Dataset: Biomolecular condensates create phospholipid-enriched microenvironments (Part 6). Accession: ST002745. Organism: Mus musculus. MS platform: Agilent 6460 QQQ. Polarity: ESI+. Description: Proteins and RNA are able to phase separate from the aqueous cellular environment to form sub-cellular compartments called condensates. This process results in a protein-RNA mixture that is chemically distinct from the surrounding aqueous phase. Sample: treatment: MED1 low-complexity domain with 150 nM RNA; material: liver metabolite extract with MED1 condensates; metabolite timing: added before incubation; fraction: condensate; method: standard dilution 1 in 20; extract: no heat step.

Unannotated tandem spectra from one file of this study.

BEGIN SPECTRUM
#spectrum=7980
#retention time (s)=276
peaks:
570.600 1000
END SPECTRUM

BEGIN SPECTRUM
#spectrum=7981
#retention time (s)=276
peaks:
184.100 1000
END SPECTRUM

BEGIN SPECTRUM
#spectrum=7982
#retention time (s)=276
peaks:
605.600 1000
END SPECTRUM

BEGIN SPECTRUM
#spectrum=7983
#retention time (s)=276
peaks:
603.500 1000
END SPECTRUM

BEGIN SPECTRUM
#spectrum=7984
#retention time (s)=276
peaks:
601.500 1000
END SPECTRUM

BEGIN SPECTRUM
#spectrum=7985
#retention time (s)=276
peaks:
599.500 1000
END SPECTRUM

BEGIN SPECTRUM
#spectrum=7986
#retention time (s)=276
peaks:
184.100 1000
END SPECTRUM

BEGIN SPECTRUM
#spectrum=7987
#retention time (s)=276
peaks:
597.500 1000
END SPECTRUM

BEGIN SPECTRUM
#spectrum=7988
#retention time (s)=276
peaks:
577.500 1000
END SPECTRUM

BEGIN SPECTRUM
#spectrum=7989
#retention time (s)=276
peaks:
575.500 1000
END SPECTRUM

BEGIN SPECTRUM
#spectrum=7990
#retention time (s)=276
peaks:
346.300 1000
END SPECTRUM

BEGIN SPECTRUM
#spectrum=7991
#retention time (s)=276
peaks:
184.100 1000
END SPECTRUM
